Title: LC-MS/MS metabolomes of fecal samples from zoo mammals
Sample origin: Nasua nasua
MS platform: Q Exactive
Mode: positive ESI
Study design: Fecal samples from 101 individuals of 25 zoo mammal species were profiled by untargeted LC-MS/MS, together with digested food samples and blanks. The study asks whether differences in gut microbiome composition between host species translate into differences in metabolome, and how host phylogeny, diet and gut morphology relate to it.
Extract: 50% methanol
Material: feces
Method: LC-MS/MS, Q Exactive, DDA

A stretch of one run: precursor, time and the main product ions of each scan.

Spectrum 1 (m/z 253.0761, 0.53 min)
strong (>30%): 161.029 216.951 234.961
medium (5-30%): 84.960 133.035 179.040 207.071 234.996
weak (<5%): 69.034 151.045 159.050 188.955 198.940 206.966 216.986 217.951 235.962

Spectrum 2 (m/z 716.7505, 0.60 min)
strong (>30%): 96.922 112.896 114.893
medium (5-30%): 80.948 98.919 222.868 270.798 272.794 288.768
weak (<5%): 82.945 116.891 170.855 172.852 191.076 196.865 198.862 206.893 208.890 212.839 214.836 216.923 218.920 224.865 228.813 232.896 240.839 254.823 256.819 258.817 264.853 266.849 268.847 274.791 280.826 286.771 290.766

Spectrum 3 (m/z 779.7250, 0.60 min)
strong (>30%): 80.948 96.922 112.896 114.893 196.865 254.824 256.820
medium (5-30%): 82.945 98.919 138.907 198.863 258.818 270.797 272.794 286.771 288.769 312.783 314.779 370.741 372.736 430.697
weak (<5%): 116.891 140.904 172.852 174.968 185.960 212.839 222.867 274.791 302.746 316.777 374.736 413.277 486.834 659.757 773.903

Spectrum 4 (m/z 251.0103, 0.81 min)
strong (>30%): 176.974 186.022
medium (5-30%): 128.953 135.023 153.034 158.027 158.964 160.980 164.985 175.977 187.024 202.990 204.033 205.038 223.049 251.011
weak (<5%): 57.070 59.049 81.070 93.070 95.086 97.065 107.086 128.034 140.017 142.969 146.964 149.012 171.983 174.976 184.979 199.991 201.993 205.065 218.121 233.001

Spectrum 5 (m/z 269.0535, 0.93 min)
strong (>30%): 149.012 177.007
medium (5-30%): 110.071 131.002 156.077 167.023 195.017 223.049 231.002 233.001 251.013
weak (<5%): 57.070 67.054 69.070 71.086 81.070 83.049 83.086 85.065 95.086 97.101 107.086 109.101 111.870 113.096 121.101 135.117 136.062 137.046 145.101 186.064 218.035 222.013 223.011 232.003 251.201

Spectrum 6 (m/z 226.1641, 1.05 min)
strong (>30%): 184.948 197.013 223.075
medium (5-30%): 54.976 74.085 81.070 126.137 146.974 152.987 164.985 170.997 207.054 208.058 209.012
weak (<5%): 62.898

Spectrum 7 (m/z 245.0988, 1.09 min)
strong (>30%): 164.984 245.099
medium (5-30%): 188.925 196.929 214.940 221.010
weak (<5%): 57.070 59.085 70.065 107.085 112.050 113.034 116.071 116.963 146.973 158.981 159.984 160.980 170.914 202.969 203.000 212.925 222.013 226.940 227.023 227.104

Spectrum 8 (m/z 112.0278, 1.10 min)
strong (>30%): 84.015 93.020
medium (5-30%): 56.965 75.010 90.015
weak (<5%): 57.034 62.002 66.005 74.975 75.044 81.010 99.020 102.026 103.023 112.028

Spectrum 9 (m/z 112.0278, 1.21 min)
strong (>30%): 84.015 93.020
medium (5-30%): 56.965 75.010 90.015
weak (<5%): 57.034 66.005 74.975 75.044 81.010 99.020 112.028

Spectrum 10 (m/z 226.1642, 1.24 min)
strong (>30%): 184.948
medium (5-30%): 152.986 164.984 179.003 197.012 209.014 223.075
weak (<5%): 57.034 58.066 71.049 81.070 93.070 95.086 112.050 117.835 140.921 154.936 166.059 166.937 170.997 183.952 207.054 208.058 216.840

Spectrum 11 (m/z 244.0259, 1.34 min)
strong (>30%): 221.011
medium (5-30%): 158.981 164.985 187.008 191.000 203.000 223.075
weak (<5%): 146.973 154.982 169.045 172.992 202.971 205.018 213.023 218.995 221.085 244.028

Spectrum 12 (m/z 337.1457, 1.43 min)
strong (>30%): 219.054 237.064 337.147
medium (5-30%): 164.984 206.995 245.099
weak (<5%): 59.057 64.989 112.925 149.012 177.007 183.060 209.059

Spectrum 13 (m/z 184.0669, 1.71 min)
strong (>30%): 113.964 119.036
medium (5-30%): 72.937 110.031 112.028 127.022 128.041 131.974 141.959 147.049 159.969 166.050
weak (<5%): 57.034 59.049 71.049 75.044 89.060 90.948 91.064 103.023 105.034 114.966 118.017 133.035 141.921 142.961 143.019 148.039 161.030 164.985

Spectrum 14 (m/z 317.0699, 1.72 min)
strong (>30%): 243.034 317.071
medium (5-30%): 168.997 187.008 199.008 219.054 225.023 237.065 242.038 269.050
weak (<5%): 86.096 154.982 157.134 163.028 172.993 205.019 211.008 213.024 229.019 235.026 244.080 253.038

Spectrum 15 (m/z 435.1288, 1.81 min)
strong (>30%): 219.054 237.064 255.030
medium (5-30%): 399.152
weak (<5%): 159.112 169.097 260.080 273.041 351.124

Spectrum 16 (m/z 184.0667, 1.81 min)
strong (>30%): 113.964 119.036 166.050
medium (5-30%): 72.937 112.028 127.022 128.041 131.974 141.959 148.039 159.969
weak (<5%): 57.034 59.049 71.049 75.044 89.060 90.948 91.064 103.023 105.034 110.031 114.964 131.036 141.921 142.962 143.019 147.049 161.030 168.055

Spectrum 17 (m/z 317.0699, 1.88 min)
strong (>30%): 243.034 317.071
medium (5-30%): 187.008 219.054 225.024 237.064 242.038 269.050
weak (<5%): 86.096 133.061 143.118 147.076 168.998 213.023 235.027

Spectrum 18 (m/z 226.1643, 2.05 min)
strong (>30%): 143.919 184.948
medium (5-30%): 93.070 152.987 161.930 162.989 164.985 166.058 166.984 167.070 197.012 207.055 208.061
weak (<5%): 51.030 57.034 57.989 70.065 71.049 94.073 95.086 113.964 170.997 180.066 209.013 209.044

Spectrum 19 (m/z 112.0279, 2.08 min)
strong (>30%): 84.015 93.020
medium (5-30%): 56.965 75.010 90.015
weak (<5%): 57.034 62.002 70.942 74.975 99.020

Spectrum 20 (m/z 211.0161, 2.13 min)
strong (>30%): 146.974 164.071 169.990
medium (5-30%): 111.984 135.023 136.027 146.060 164.985 165.075 174.042 188.000
weak (<5%): 70.958 88.968 95.085 113.964 123.023 128.963 129.995 137.027 147.064 153.034 154.038 173.039 175.043 192.065 193.070

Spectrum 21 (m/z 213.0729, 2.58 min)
strong (>30%): 131.002 149.012 213.073
medium (5-30%): 56.965 112.991 131.930 147.945 148.969 149.940 167.023
weak (<5%): 70.065 100.991 116.972 129.935 130.933 130.958 131.995 146.973 148.943 154.018 168.074 170.992 172.028 172.956

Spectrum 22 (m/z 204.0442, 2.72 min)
strong (>30%): 145.008 163.018 181.029
medium (5-30%): 121.958 151.018 158.081
weak (<5%): 81.001 97.007 103.038 124.112 125.002 133.008 135.032 139.968 139.982 145.065 162.030 186.034 204.045

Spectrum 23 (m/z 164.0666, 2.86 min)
strong (>30%): 100.024 118.035
medium (5-30%): 82.014 105.034 115.087 121.958 123.040 123.955 149.012
weak (<5%): 56.965 80.931 97.008 106.037 112.028 131.002 132.050 139.969 139.982 141.051 145.008 147.044 151.018 164.069

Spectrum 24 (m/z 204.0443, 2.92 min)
strong (>30%): 145.008 163.018 181.029
medium (5-30%): 121.958 151.018
weak (<5%): 61.011 81.000 88.039 97.007 102.055 104.052 110.060 125.002 130.050 133.008 133.032 135.023 139.968 139.982 158.063 162.031 162.055 175.152 186.034 204.044

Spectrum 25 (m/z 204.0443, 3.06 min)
strong (>30%): 145.008 163.018 181.029
medium (5-30%): 121.958 139.982 151.018
weak (<5%): 81.000 97.007 125.002 133.008 135.023 135.032 137.038 139.968 162.031 186.034

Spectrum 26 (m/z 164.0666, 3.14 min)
strong (>30%): 100.024 118.035
medium (5-30%): 82.014 105.033 115.087 121.958 123.040 123.955 131.001 132.049 149.012
weak (<5%): 56.965 80.931 97.008 101.025 106.037 112.028 116.090 136.076 139.969 139.982 141.051 141.965 145.008 151.018 164.071

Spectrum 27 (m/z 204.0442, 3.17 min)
strong (>30%): 145.008 163.018 181.029
medium (5-30%): 121.958 133.008 139.982 151.018
weak (<5%): 81.000 97.007 106.992 124.112 125.002 135.023 137.038 139.968 162.031 186.034 204.045

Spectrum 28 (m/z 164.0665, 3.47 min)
strong (>30%): 100.024 118.035
medium (5-30%): 82.014 105.034 115.087 121.958 123.040 123.955 149.012
weak (<5%): 56.965 101.025 106.037 112.028 118.086 131.001 132.049 139.969 139.982 140.030 141.051 145.008 151.018 164.070

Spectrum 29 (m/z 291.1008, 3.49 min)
strong (>30%): 177.007 235.075 273.091 291.101
medium (5-30%): 131.002 149.012 213.070 217.049 217.070 229.101 243.080 255.080
weak (<5%): 57.034 105.070 109.101 116.071 125.096 132.894 135.080 146.097 147.117 161.060 167.023 174.092 195.018 237.071 242.259

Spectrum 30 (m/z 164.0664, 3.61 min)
strong (>30%): 100.024
medium (5-30%): 82.014 105.034 115.087 118.035 121.958 123.040 123.955 149.012
weak (<5%): 56.965 80.931 106.037 131.001 132.049 135.044 136.076 139.969 139.982 141.051 141.965 145.007 145.028 151.018 164.069

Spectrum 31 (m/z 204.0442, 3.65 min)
strong (>30%): 145.008 163.018 181.029
medium (5-30%): 121.958 139.982 151.018
weak (<5%): 81.000 97.007 106.992 124.111 125.002 133.007 139.968 162.031 186.034 204.044

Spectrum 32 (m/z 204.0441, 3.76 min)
strong (>30%): 145.008 163.018 181.029
medium (5-30%): 121.958 139.982 151.018
weak (<5%): 97.008 125.002 133.007 135.023 135.032 139.968 148.076 162.031 186.034 204.044

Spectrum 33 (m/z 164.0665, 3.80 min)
strong (>30%): 100.024 118.035
medium (5-30%): 82.014 105.033 115.087 121.958 123.040 123.955 141.051 149.012
weak (<5%): 56.965 80.931 101.025 106.037 131.001 131.049 132.049 139.969 139.982 145.008

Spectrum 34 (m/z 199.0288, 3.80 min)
strong (>30%): 106.992 125.002 158.003 176.013
medium (5-30%): 74.096 97.008 115.964 148.019
weak (<5%): 56.965 78.997 97.065 100.076 107.086 116.984 121.101 126.955 128.951 130.008 133.975 134.995 135.023 135.032 146.961 156.965 157.052 158.048 158.155 158.962 180.110

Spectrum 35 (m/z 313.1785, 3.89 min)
strong (>30%): 249.164 313.182
medium (5-30%): 105.070 119.085 131.085 145.101 157.101 159.117 199.039 207.117 209.132 217.050 234.139 252.150 267.174 280.146 295.169
weak (<5%): 93.070 95.085 107.086 113.059 133.102 137.060 143.085 145.065 181.101 183.116 193.101 195.118 221.133 223.149 235.062 251.177 277.159 285.183 297.150

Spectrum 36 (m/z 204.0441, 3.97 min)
strong (>30%): 145.008 163.018 181.029
medium (5-30%): 121.958 133.007 139.982 151.018
weak (<5%): 81.000 97.008 125.002 137.039 139.968 162.031 186.034 204.044

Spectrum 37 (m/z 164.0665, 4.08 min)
strong (>30%): 100.024 118.035
medium (5-30%): 82.014 105.033 115.087 121.958 123.040 123.955 141.051 149.012
weak (<5%): 56.965 101.025 131.002 131.049 132.049 139.968 139.982

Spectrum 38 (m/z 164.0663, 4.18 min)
strong (>30%): 100.024 118.035
medium (5-30%): 82.014 105.033 115.087 121.958 123.040 123.955 149.012
weak (<5%): 56.965 80.931 107.049 118.086 122.027 131.001 132.049 136.076 139.968 139.982 140.030 141.051

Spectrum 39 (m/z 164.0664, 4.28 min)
strong (>30%): 100.024 118.035
medium (5-30%): 82.014 105.033 115.087 121.958 123.040 149.012
weak (<5%): 56.965 101.025 106.037 112.028 123.955 131.002 131.049 132.049 139.968 139.982 140.030 141.051

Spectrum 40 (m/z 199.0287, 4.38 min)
strong (>30%): 106.992 125.002 158.003 176.013
medium (5-30%): 74.096 97.008 115.964 148.018
weak (<5%): 78.997 100.076 126.955 128.951 130.008 133.975 135.946 146.961 155.065 158.048 158.961
